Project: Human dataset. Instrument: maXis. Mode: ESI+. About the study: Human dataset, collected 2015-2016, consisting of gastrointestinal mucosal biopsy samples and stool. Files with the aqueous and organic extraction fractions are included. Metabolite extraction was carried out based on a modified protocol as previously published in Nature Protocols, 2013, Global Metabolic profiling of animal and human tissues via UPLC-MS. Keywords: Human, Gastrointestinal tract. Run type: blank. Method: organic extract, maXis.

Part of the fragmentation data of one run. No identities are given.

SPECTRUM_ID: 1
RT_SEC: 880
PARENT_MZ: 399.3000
idx	m/z	相対強度 [%]
1	399.302	100
2	393.960	11
3	381.224	9
4	373.955	11
5	357.218	10
6	357.149	10
7	351.955	11
8	344.957	11
9	334.920	9
10	333.662	12
11	332.944	9
12	318.977	10
13	315.169	17
14	311.937	10
15	307.017	10
16	297.274	10
17	289.255	10
18	247.924	15
19	246.979	12
20	244.946	10
21	207.024	10
22	206.005	9
23	200.991	10
24	200.012	10
25	175.001	16
26	173.016	13
27	170.992	11
28	169.034	15
29	166.013	9
30	140.060	9
31	135.115	11
32	133.951	10
33	126.951	11
34	117.956	28
35	115.960	39
36	107.083	9

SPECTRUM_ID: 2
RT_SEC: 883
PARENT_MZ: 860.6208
idx	m/z	相対強度 [%]
1	833.540	5
2	681.223	6
3	677.758	5
4	677.621	11
5	676.791	5
6	676.617	42
7	675.615	100
8	673.600	6
9	473.141	6
10	424.389	5
11	417.217	6
12	411.376	6
13	390.450	5
14	380.312	5
15	355.769	8
16	353.269	6
17	352.278	7
18	344.241	6
19	339.313	5
20	339.281	7
21	335.323	5
22	332.925	5
23	284.810	6
24	278.242	5
25	265.249	6
26	263.267	6
27	255.742	5
28	250.260	6
29	225.109	5
30	184.069	29
31	181.160	5
32	173.013	6
33	149.128	6
34	139.114	6
35	127.145	12
36	109.102	6

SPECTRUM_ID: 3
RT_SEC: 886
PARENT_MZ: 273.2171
idx	m/z	相対強度 [%]
1	273.217	100
2	259.199	18
3	258.194	45
4	243.172	8
5	230.135	7
6	216.144	11
7	215.141	24
8	204.144	9
9	201.162	31
10	199.134	6
11	189.163	9
12	189.123	7
13	188.116	19
14	177.161	9
15	171.117	6
16	163.142	8
17	163.108	33
18	162.098	13
19	161.092	26
20	160.114	7
21	159.115	15
22	156.092	7
23	146.101	12
24	145.099	18
25	143.082	9
26	137.094	6
27	135.113	8
28	135.077	9
29	133.104	8
30	131.084	7
31	130.069	13
32	123.080	13
33	122.071	9
34	121.063	8
35	111.078	19
36	97.062	19

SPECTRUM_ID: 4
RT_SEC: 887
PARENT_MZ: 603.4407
idx	m/z	相対強度 [%]
1	603.439	100
2	589.606	8
3	562.093	8
4	561.939	8
5	561.407	9
6	561.181	7
7	536.662	11
8	507.130	7
9	477.504	8
10	467.373	7
11	422.792	10
12	351.256	7
13	351.062	10
14	349.232	13
15	327.223	7
16	324.186	9
17	323.225	7
18	322.246	10
19	321.243	8
20	319.220	7
21	313.918	11
22	313.169	7
23	300.299	7
24	298.888	7
25	286.948	7
26	285.183	7
27	283.115	7
28	263.281	8
29	247.114	7
30	229.100	10
31	214.959	7
32	194.003	9
33	181.956	7
34	179.149	7
35	161.140	8
36	113.097	12

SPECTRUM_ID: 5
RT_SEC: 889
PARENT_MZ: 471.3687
idx	m/z	相対強度 [%]
1	471.369	100
2	469.432	11
3	469.375	12
4	466.119	9
5	460.736	10
6	429.246	7
7	419.265	7
8	409.215	8
9	378.209	7
10	373.042	8
11	363.176	9
12	360.326	7
13	358.054	8
14	343.218	8
15	341.218	8
16	322.195	7
17	313.288	8
18	295.178	11
19	288.198	7
20	287.181	8
21	287.065	7
22	274.107	7
23	264.834	8
24	259.130	8
25	247.917	7
26	245.086	12
27	231.948	7
28	227.936	7
29	184.071	8
30	180.921	10
31	177.990	7
32	167.147	9
33	156.142	8
34	140.073	11
35	114.093	8
36	104.109	8

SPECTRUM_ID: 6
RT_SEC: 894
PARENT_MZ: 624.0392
idx	m/z	相対強度 [%]
1	622.035	100
2	540.011	11
3	477.993	5

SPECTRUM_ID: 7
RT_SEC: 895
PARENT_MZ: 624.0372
idx	m/z	相対強度 [%]
1	622.033	100
2	558.018	5
3	540.009	14
4	477.992	6
5	475.994	4
6	393.972	4

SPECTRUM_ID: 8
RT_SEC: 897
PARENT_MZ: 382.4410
idx	m/z	相対強度 [%]
1	382.439	100
2	380.390	8
3	366.242	8
4	338.341	17
5	325.176	10
6	323.101	9
7	322.319	8
8	322.183	10
9	303.299	8
10	302.796	8
11	299.062	10
12	295.224	9
13	270.315	10
14	257.151	10
15	257.030	8
16	239.116	8
17	231.091	9
18	230.140	8
19	214.255	20
20	214.197	9
21	214.130	9
22	187.005	8
23	172.985	9
24	170.991	8
25	163.148	8
26	149.096	9
27	144.996	9
28	139.112	8
29	135.119	11
30	128.111	9
31	124.082	11
32	122.038	10
33	121.098	9
34	115.965	8
35	111.040	11
36	101.095	12

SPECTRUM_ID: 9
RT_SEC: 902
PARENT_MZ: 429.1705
idx	m/z	相対強度 [%]
1	416.155	87
2	415.161	76
3	382.974	71
4	380.221	67
5	375.124	77
6	343.251	73
7	337.892	68
8	337.129	67
9	319.059	69
10	315.116	68
11	263.203	97
12	255.161	71
13	246.073	89
14	239.117	71
15	230.153	79
16	226.956	87
17	218.020	69
18	203.018	75
19	189.006	100
20	188.982	61
21	188.059	63
22	187.978	89
23	185.078	85
24	184.903	84
25	177.015	80
26	175.168	71
27	174.987	60
28	173.939	69
29	171.049	75
30	160.990	99
31	142.075	68
32	141.011	67
33	135.084	69
34	132.973	88
35	116.055	64
36	102.966	81

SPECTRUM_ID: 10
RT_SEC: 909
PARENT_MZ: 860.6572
idx	m/z	相対強度 [%]
1	726.157	9
2	694.944	9
3	677.651	14
4	676.644	37
5	675.753	9
6	675.640	100
7	675.448	10
8	673.668	9
9	625.366	8
10	560.385	8
11	529.186	8
12	522.445	8
13	417.713	10
14	411.386	14
15	395.319	8
16	367.802	8
17	337.174	9
18	335.150	8
19	289.029	9
20	286.817	8
21	284.029	9
22	283.025	8
23	265.259	11
24	242.863	8
25	223.216	8
26	219.166	11
27	214.061	11
28	209.134	8
29	207.107	9
30	190.954	8
31	184.076	20
32	173.028	11
33	163.146	8
34	137.137	12
35	126.145	8
36	123.118	14

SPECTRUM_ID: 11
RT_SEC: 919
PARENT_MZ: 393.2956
idx	m/z	相対強度 [%]
1	318.766	7
2	315.160	7
3	314.800	12
4	313.813	8
5	303.799	8
6	299.821	7
7	291.794	8
8	285.962	7
9	278.138	8
10	257.103	10
11	248.789	8
12	235.894	8
13	229.067	7
14	227.077	8
15	215.866	8
16	198.996	12
17	189.003	12
18	185.007	17
19	184.985	7
20	182.085	8
21	174.991	13
22	167.046	10
23	159.020	8
24	158.993	35
25	156.994	7
26	154.012	9
27	153.023	7
28	150.025	7
29	149.022	100
30	143.000	9
31	129.000	9
32	121.025	9
33	116.951	8
34	115.960	7
35	98.972	8
36	97.936	8

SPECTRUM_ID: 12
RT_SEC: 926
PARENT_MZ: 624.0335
idx	m/z	相対強度 [%]
1	622.029	100
2	558.016	4
3	540.005	16
4	477.987	6
5	393.970	5

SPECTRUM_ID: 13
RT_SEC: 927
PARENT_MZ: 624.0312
idx	m/z	相対強度 [%]
1	622.029	100
2	558.016	5
3	540.005	13
4	477.988	5

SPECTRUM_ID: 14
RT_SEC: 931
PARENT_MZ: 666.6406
idx	m/z	相対強度 [%]
1	623.137	6
2	623.025	8
3	622.180	8
4	622.117	7
5	622.030	100
6	603.091	6
7	600.984	6
8	575.044	6
9	558.011	14
10	553.331	7
11	550.650	8
12	539.994	6
13	494.012	6
14	491.691	7
15	485.754	6
16	457.980	6
17	431.349	6
18	355.067	6
19	316.276	7
20	301.123	6
21	300.285	14
22	289.946	7
23	283.278	6
24	282.825	6
25	282.273	9
26	267.273	6
27	247.780	6
28	228.893	7
29	224.806	6
30	185.077	7
31	184.073	6
32	160.951	7
33	140.065	6
34	133.976	6
35	133.932	6
36	131.063	8

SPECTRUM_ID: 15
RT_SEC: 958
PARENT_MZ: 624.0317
idx	m/z	相対強度 [%]
1	622.029	100
2	558.016	4
3	540.005	13
4	477.988	6
5	393.969	4

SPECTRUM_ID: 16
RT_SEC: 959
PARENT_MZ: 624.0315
idx	m/z	相対強度 [%]
1	622.029	100
2	558.014	4
3	540.005	12
4	477.987	5

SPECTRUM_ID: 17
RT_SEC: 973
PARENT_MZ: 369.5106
idx	m/z	相対強度 [%]
1	355.943	77
2	353.956	61
3	351.718	45
4	333.937	49
5	329.962	64
6	311.945	62
7	307.993	51
8	303.075	47
9	289.976	81
10	288.927	54
11	287.943	52
12	254.928	70
13	247.930	94
14	229.918	57
15	183.954	47
16	172.856	45
17	120.978	100
18	110.997	49

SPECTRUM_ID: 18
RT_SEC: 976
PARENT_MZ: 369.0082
idx	m/z	相対強度 [%]
1	361.708	38
2	355.952	61
3	323.220	35
4	315.886	36
5	313.940	40
6	307.992	47
7	297.986	37
8	290.931	57
9	286.937	36
10	274.850	34
11	271.924	57
12	269.936	33
13	268.923	42
14	267.935	33
15	254.928	49
16	247.930	100
17	244.925	36
18	243.936	33
19	231.084	32
20	229.918	39
21	188.006	32
22	165.001	33
23	142.000	37

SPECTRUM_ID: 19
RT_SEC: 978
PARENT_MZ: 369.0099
idx	m/z	相対強度 [%]
1	355.956	100
2	353.949	42
3	352.942	38
4	316.947	50
5	316.349	38
6	313.944	57
7	311.942	82
8	267.981	42
9	247.933	62
10	245.932	43
11	243.943	38
12	231.915	38
13	229.916	47
14	180.973	39
15	165.931	52

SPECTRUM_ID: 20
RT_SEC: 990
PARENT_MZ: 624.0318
idx	m/z	相対強度 [%]
1	622.028	100
2	540.005	12
3	477.988	5

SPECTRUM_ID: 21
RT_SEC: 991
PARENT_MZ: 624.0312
idx	m/z	相対強度 [%]
1	622.028	100
2	540.004	13
3	477.987	5

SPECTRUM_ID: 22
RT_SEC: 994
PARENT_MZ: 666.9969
idx	m/z	相対強度 [%]
1	638.668	6
2	623.031	18
3	622.026	100
4	617.976	6
5	602.023	8
6	566.040	7
7	560.055	5
8	556.228	6
9	541.706	7
10	540.999	12
11	540.001	16
12	520.004	6
13	505.157	6
14	488.859	7
15	486.910	6
16	481.805	7
17	470.704	6
18	461.883	6
19	461.742	5
20	459.081	6
21	457.383	7
22	455.984	7
23	451.759	6
24	423.855	6
25	365.829	5
26	353.756	6
27	344.940	5
28	334.804	7
29	321.813	5
30	287.935	5
31	252.963	7
32	230.884	7
33	208.968	6
34	202.986	5
35	139.109	6
36	136.061	9

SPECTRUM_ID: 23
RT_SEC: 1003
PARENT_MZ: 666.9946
idx	m/z	相対強度 [%]
1	656.967	7
2	625.773	9
3	624.104	7
4	624.036	8
5	623.029	31
6	622.025	100
7	602.519	6
8	602.019	14
9	601.085	6
10	581.649	7
11	562.773	7
12	540.985	9
13	538.731	6
14	532.856	7
15	525.626	6
16	519.981	11
17	519.007	6
18	504.840	6
19	492.218	7
20	479.173	6
21	478.729	8
22	477.869	8
23	475.248	8
24	459.209	7
25	422.489	7
26	403.373	6
27	391.981	8
28	376.818	6
29	337.023	7
30	310.795	6
31	297.230	7
32	282.908	6
33	271.989	9
34	257.890	7
35	216.793	6
36	137.132	7

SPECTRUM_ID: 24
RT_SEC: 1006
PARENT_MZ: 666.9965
idx	m/z	相対強度 [%]
1	626.684	8
2	623.027	18
3	622.026	100
4	619.059	7
5	603.978	8
6	602.017	19
7	601.889	9
8	595.013	7
9	581.759	8
10	577.533	9
11	545.154	8
12	531.682	8
13	530.152	8
14	505.350	8
15	478.386	10
16	476.757	7
17	475.988	7
18	469.708	7
19	459.149	7
20	457.928	7
21	450.682	6
22	441.125	8
23	433.229	9
24	428.052	7
25	421.869	10
26	415.957	8
27	405.303	7
28	388.839	8
29	351.958	8
30	339.743	7
31	337.950	7
32	334.804	7
33	309.311	7
34	292.829	8
35	286.705	8
36	95.922	9

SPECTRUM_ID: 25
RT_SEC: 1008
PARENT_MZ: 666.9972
idx	m/z	相対強度 [%]
1	646.741	5
2	640.609	6
3	626.047	5
4	624.051	7
5	623.024	17
6	622.121	6
7	622.029	100
8	620.345	6
9	603.033	7
10	602.032	6
11	600.710	6
12	558.758	6
13	540.006	23
14	536.395	5
15	518.826	5
16	518.011	7
17	491.725	5
18	490.016	5
19	476.011	6
20	460.138	6
21	455.987	6
22	454.425	5
23	430.140	7
24	424.875	7
25	417.812	7
26	399.911	5
27	395.963	5
28	393.869	5
29	378.951	6
30	373.841	7
31	338.846	5
32	296.241	5
33	275.145	7
34	243.927	7
35	210.038	6
36	125.995	6

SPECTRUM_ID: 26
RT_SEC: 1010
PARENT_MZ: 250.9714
idx	m/z	相対強度 [%]
1	236.148	6
2	229.919	5
3	226.962	4
4	224.931	5
5	220.948	5
6	210.944	5
7	202.918	6
8	202.081	5
9	193.971	5
10	193.936	5
11	180.941	4
12	170.959	5
13	168.992	5
14	168.032	5
15	164.108	5
16	152.869	4
17	149.910	4
18	148.003	7
19	146.907	5
20	144.912	4
21	133.970	16
22	131.049	4
23	123.946	5
24	119.026	6
25	117.963	5
26	116.964	13
27	115.959	100
28	113.962	19
29	112.076	8
30	100.986	4
31	100.964	5
32	99.987	6
33	97.998	6

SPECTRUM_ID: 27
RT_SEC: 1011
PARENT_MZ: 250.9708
idx	m/z	相対強度 [%]
1	224.925	6
2	217.861	6
3	213.013	6
4	212.897	6
5	208.957	5
6	202.873	7
7	196.937	7
8	188.969	7
9	188.909	8
10	186.933	6
11	186.146	7
12	186.019	6
13	185.925	6
14	184.933	6
15	171.198	7
16	168.907	6
17	159.969	7
18	156.889	5
19	152.948	8
20	152.921	7
21	146.987	6
22	146.103	7
23	142.171	7
24	134.997	6
25	133.969	31
26	132.956	5
27	131.972	6
28	120.915	7
29	119.062	7
30	117.958	12
31	116.962	6
32	115.959	100
33	114.984	6
34	113.960	14
35	113.941	7
36	99.992	7

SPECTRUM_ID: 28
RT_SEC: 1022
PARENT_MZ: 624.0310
idx	m/z	相対強度 [%]
1	622.029	100
2	540.004	12
3	477.987	5

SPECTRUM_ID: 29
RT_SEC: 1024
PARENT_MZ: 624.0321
idx	m/z	相対強度 [%]
1	622.028	100
2	558.014	5
3	540.004	13
4	477.988	6

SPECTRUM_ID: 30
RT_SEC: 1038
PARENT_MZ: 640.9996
idx	m/z	相対強度 [%]
1	621.133	13
2	617.957	9
3	612.304	13
4	603.030	9
5	602.019	100
6	599.986	12
7	582.011	18
8	581.975	8
9	559.947	9
10	544.259	8
11	542.011	8
12	539.999	12
13	519.999	11
14	510.650	8
15	459.179	8
16	458.992	8
17	433.722	8
18	403.070	9
19	397.740	9
20	355.947	9
21	355.186	8
22	341.225	9
23	318.996	10
24	314.725	8
25	311.949	8
26	302.369	13
27	272.858	9
28	266.925	8
29	247.989	9
30	216.000	8
31	186.958	9
32	170.035	10
33	170.004	11
34	158.064	12
35	149.993	11
36	148.008	10
